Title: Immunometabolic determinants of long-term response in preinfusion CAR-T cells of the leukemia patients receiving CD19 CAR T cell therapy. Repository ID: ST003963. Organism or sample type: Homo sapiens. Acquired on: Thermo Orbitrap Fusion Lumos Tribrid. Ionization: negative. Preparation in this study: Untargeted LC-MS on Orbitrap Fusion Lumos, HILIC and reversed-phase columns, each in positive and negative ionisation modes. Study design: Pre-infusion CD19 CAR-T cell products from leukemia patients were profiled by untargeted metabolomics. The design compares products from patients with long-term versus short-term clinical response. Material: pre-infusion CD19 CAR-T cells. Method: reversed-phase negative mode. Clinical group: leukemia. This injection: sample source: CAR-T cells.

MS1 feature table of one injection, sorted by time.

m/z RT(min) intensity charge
356.0036 4.19 6.7e4 -
117.0559 4.19 6.0e4 -
313.0065 4.19 5.3e4 -
378.9932 4.19 4.9e4 -
146.9662 4.23 1.3e5 -
225.8975 4.24 2.5e5 -
173.9264 4.24 8.2e4 -
135.9022 4.24 7.6e4 -
215.8686 4.25 3.1e5 -
217.8656 4.25 2.0e5 -
189.1488 4.25 1.1e5 -
227.8945 4.25 7.9e4 -
218.1035 4.26 1.6e5 -
261.8511 4.26 5.2e4 -
180.9737 4.26 5.0e4 -
126.9052 4.27 1.4e5 -
352.8540 4.27 1.3e5 -
198.9376 4.27 1.1e5 -
157.8633 4.27 1.0e5 -
127.8704 4.27 8.7e4 -
239.9031 4.27 8.4e4 -
197.9035 4.27 5.9e4 -
159.8604 4.27 5.3e4 -
205.8390 4.28 2.8e5 -
146.9389 4.28 2.6e5 -
207.8363 4.28 2.6e5 -
420.8415 4.28 8.6e4 -
209.8335 4.28 8.4e4 -
197.8090 4.29 2.3e5 -
195.8117 4.29 1.8e5 -
199.8064 4.29 9.3e4 -
472.1588 4.29 8.9e4 1
158.9788 4.30 6.5e4 -
174.9563 4.31 3.0e5 1
233.9310 4.31 9.0e4 -
206.1742 4.32 5.0e4 -
165.0753 4.33 9.6e4 -
206.9720 4.33 4.4e4 -
307.8563 4.36 9.3e4 -
192.9293 4.37 4.9e4 -
371.9012 4.37 4.4e4 -
125.8734 4.39 1.3e5 -
199.0083 4.39 1.1e5 1
219.8456 4.39 5.5e4 -
102.9489 4.39 5.2e4 -
719.7625 4.40 1.1e5 2
202.0550 4.40 9.4e4 -
135.9022 4.40 6.3e4 -
285.9090 4.40 5.1e4 -
252.9164 4.40 4.8e4 -
111.0201 4.41 9.6e4 -
129.9365 4.41 6.7e4 -
124.1221 4.42 9.4e4 -
161.0458 4.45 1.3e5 -
117.9287 4.47 1.6e5 -
321.9182 4.47 5.4e4 -
202.1026 4.48 1.2e5 -
202.4752 4.48 9.9e4 -
601.0428 4.48 9.7e4 -
546.0866 4.48 9.2e4 1
630.0454 4.48 8.8e4 -
414.0192 4.48 7.7e4 -
187.0614 4.48 6.9e4 -
279.9297 4.48 6.9e4 -
575.0922 4.48 6.4e4 -
151.5425 4.48 6.0e4 -
797.0844 4.48 4.9e4 -
201.3519 4.48 4.5e4 -
269.9700 4.49 3.6e5 1
359.0688 4.49 3.3e5 -
354.0653 4.49 2.5e5 1
133.0603 4.49 2.3e5 -
392.0373 4.49 2.2e5 -
172.0495 4.49 1.9e5 -
105.0743 4.49 1.9e5 -
151.3256 4.49 1.7e5 -
285.9646 4.49 1.6e5 -
365.0760 4.49 1.4e5 -
529.1171 4.49 1.3e5 -
361.0642 4.49 1.3e5 -
150.8135 4.49 1.2e5 -
149.0648 4.49 1.2e5 -
207.0054 4.49 1.2e5 -
562.0580 4.49 1.0e5 1
346.1097 4.49 1.0e5 -
325.1188 4.49 9.6e4 -
358.0652 4.49 9.4e4 -
189.0267 4.49 9.3e4 -
352.0660 4.49 9.0e4 -
579.0605 4.49 7.6e4 -
150.6007 4.49 7.5e4 -
775.1026 4.49 7.4e4 -
324.1277 4.49 7.2e4 -
327.1068 4.49 6.8e4 -
551.0990 4.49 6.5e4 -
291.9990 4.49 5.9e4 -
120.0569 4.49 5.8e4 -
249.0006 4.49 5.7e4 -
748.1448 4.49 5.5e4 1
235.0034 4.49 5.4e4 -
